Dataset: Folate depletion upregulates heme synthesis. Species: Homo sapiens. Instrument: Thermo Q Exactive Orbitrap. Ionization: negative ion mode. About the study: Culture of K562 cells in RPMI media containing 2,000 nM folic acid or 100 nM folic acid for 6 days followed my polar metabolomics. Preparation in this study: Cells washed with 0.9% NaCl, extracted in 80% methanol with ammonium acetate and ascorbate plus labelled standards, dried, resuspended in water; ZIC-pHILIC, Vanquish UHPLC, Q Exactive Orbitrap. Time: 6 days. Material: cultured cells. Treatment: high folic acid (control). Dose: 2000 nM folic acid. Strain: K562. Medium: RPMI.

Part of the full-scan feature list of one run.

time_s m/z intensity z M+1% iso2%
655 565.958 8.4e4 - - -
656 545.967 4.6e5 1 27 10
656 525.463 2.9e5 2 45 -
656 460.053 1.8e5 1 21 -
656 558.912 1.2e5 - - -
657 134.047 7.9e5 - - -
657 271.464 6.0e5 - - -
657 506.026 4.4e5 - - -
657 210.041 3.5e5 - - -
657 117.019 3.4e5 - - -
657 191.020 3.3e5 - - -
657 261.025 2.7e5 - - -
657 463.969 1.4e5 - - -
657 204.051 1.3e5 - - -
657 408.881 1.2e5 - - -
657 536.947 1.1e5 - - -
657 528.459 1.1e5 - - -
657 126.499 1.0e5 - - -
658 349.022 4.4e5 1 12 -
658 248.041 1.5e5 - - -
658 691.000 8.7e4 - - -
659 135.024 4.2e5 - - -
659 426.982 2.9e5 1 15 -
659 792.049 1.6e5 - - -
659 518.473 1.5e5 - - -
659 346.056 1.4e5 - - -
659 118.014 1.4e5 - - -
659 602.994 1.1e5 - - -
659 549.937 1.1e5 - - -
659 203.067 9.2e4 - - -
660 546.502 2.3e5 2 44 -
661 135.034 4.0e5 - - -
661 415.036 3.1e5 - - -
661 271.999 2.3e5 - - -
661 438.982 2.2e5 - - -
661 244.961 2.2e5 - - -
661 751.961 1.9e5 - - -
661 135.037 1.5e5 - - -
661 554.492 1.5e5 - - -
661 168.082 9.1e4 - - -
661 565.918 8.4e4 - - -
662 282.522 1.9e5 2 34 -
662 379.032 1.5e5 1 23 -
662 307.048 1.3e5 - - -
663 735.986 2.1e5 - - -
663 219.014 2.0e5 - - -
663 587.030 1.4e5 1 26 -
663 453.021 8.5e4 - - -
665 479.108 1.6e5 - - -
666 247.009 3.5e5 - - -
666 305.062 3.4e5 1 15 -
666 308.978 2.3e5 - - -
666 88.988 2.2e5 - - -
666 279.052 1.6e5 - - -
666 527.065 1.2e5 - - -
666 493.071 1.1e5 - - -
666 211.001 9.6e4 - - -
666 376.041 9.4e4 - - -
668 132.030 8.1e5 - - -
668 135.025 4.2e5 - - -
668 289.115 3.6e5 1 13 -
668 231.977 1.9e5 - - -
668 188.020 1.9e5 - - -
668 310.988 1.5e5 - - -
668 344.026 1.4e5 1 26 -
668 100.040 1.3e5 - - -
668 171.041 1.2e5 - - -
668 437.018 1.2e5 1 21 -
668 135.072 1.1e5 - - -
668 243.025 1.1e5 - - -
668 213.967 1.0e5 - - -
668 704.988 1.0e5 - - -
668 720.965 9.8e4 - - -
668 145.062 8.2e4 - - -
669 362.017 4.2e5 1 8 -
669 228.996 2.6e5 - - -
669 352.041 1.5e5 - - -
669 276.053 8.3e4 - - -
670 742.070 4.6e5 1 30 -
670 105.038 3.4e5 - - -
670 203.020 3.2e5 - - -
670 198.001 3.0e5 - - -
670 189.051 2.5e5 - - -
670 144.030 2.2e5 - - -
670 353.047 1.9e5 - - -
670 395.016 1.3e5 - - -
670 361.032 1.3e5 - - -
670 130.023 1.2e5 - - -
670 129.092 1.1e5 - - -
670 406.024 1.0e5 - - -
670 361.021 1.0e5 - - -
670 261.072 9.5e4 - - -
670 186.514 8.1e4 - - -
671 350.041 3.4e5 - - -
671 348.038 2.0e5 - - -
671 309.506 1.7e5 2 21 -
671 320.044 1.4e5 - - -
671 273.996 1.3e5 - - -
671 318.027 1.1e5 - - -
671 362.051 8.7e4 - - -
671 375.029 8.5e4 - - -
672 132.030 8.5e5 - - -
672 103.051 2.3e5 - - -
672 536.068 2.0e5 - - -
672 307.031 1.5e5 - - -
672 317.062 1.3e5 - - -
672 500.068 1.2e5 1 27 -
672 620.022 1.0e5 1 10 -
674 173.009 4.8e5 - - -
674 113.996 2.5e5 - - -
674 436.051 1.2e5 - - -
674 431.047 8.3e4 - - -
675 233.030 1.2e5 - - -
675 289.020 1.2e5 - - -
675 437.036 1.2e5 1 24 29
675 522.053 8.6e4 1 29 -
676 306.046 6.3e5 - - -
676 175.036 4.8e5 - - -
676 221.030 4.6e5 - - -
676 467.044 3.4e5 1 14 7
676 349.054 1.9e5 - - -
676 245.030 1.6e5 - - -
676 151.038 1.2e5 - - -
676 401.060 9.8e4 - - -
678 251.040 1.5e5 - - -
679 249.025 4.0e5 1 11 -
679 400.993 2.8e5 1 9 -
679 489.076 2.6e5 1 23 9
679 455.094 2.3e5 1 20 -
679 362.997 2.1e5 - - -
679 247.046 2.0e5 - - -
679 177.040 1.8e5 - - -
679 281.051 1.6e5 - - -
679 185.009 1.6e5 - - -
679 199.001 1.4e5 - - -
679 434.094 1.1e5 - - -
679 519.051 1.0e5 - - -
679 489.026 9.6e4 - - -
679 141.019 9.0e4 - - -
680 373.100 4.5e5 1 14 -
680 370.979 2.2e5 - - -
680 329.015 1.6e5 - - -
680 445.015 1.5e5 1 19 -
681 341.015 2.9e5 1 16 -
681 327.036 2.8e5 1 14 -
681 297.025 2.2e5 1 12 -
681 513.052 1.2e5 1 12 -
681 535.084 1.1e5 2 46 -
681 552.064 1.1e5 - - -
681 182.009 1.0e5 - - -
681 239.003 9.5e4 - - -
681 416.953 9.0e4 - - -
682 404.047 2.4e5 - - -
682 275.088 1.2e5 - - -
683 206.967 1.2e5 - - -
684 371.538 2.3e5 2 27 -
684 360.057 1.2e5 - - -
685 402.011 4.3e5 1 11 -
685 744.086 1.8e5 1 29 -
685 269.041 1.6e5 1 15 -
685 290.051 1.6e5 - - -
685 111.020 8.3e4 - - -
687 334.010 7.7e5 - - -
687 263.021 5.3e5 1 7 -
687 262.025 1.3e5 - - -
687 304.012 1.0e5 1 26 -
687 119.002 9.7e4 - - -
687 289.068 8.5e4 - - -
689 72.993 4.9e5 - - -
689 358.938 4.0e5 1 14 6
689 280.960 3.5e5 1 5 -
689 245.994 2.3e5 - - -
689 288.036 1.2e5 - - -
689 368.977 1.2e5 - - -
689 159.030 1.2e5 - - -
692 149.009 1.6e5 - - -
692 260.986 1.5e5 - - -
692 140.980 1.1e5 - - -
694 213.999 5.7e5 1 9 -
694 332.026 1.7e5 - - -
694 300.949 1.4e5 1 14 -
694 643.118 1.3e5 1 25 10
694 359.073 9.6e4 - - -
695 239.019 1.2e5 1 17 -
696 277.020 3.3e5 1 11 -
696 305.062 2.0e5 - - -
696 195.030 1.7e5 - - -
696 178.982 1.7e5 - - -
696 360.048 1.4e5 1 18 -
696 222.972 1.1e5 - - -
696 263.040 1.0e5 - - -
696 282.026 9.8e4 1 15 -
696 317.015 9.8e4 1 19 -
696 137.024 8.8e4 - - -
697 371.026 3.1e5 1 19 6
698 236.041 2.8e5 1 8 -
698 164.056 2.4e5 - - -
698 279.052 1.9e5 - - -
698 401.036 1.6e5 1 19 -
698 465.982 1.6e5 1 19 -
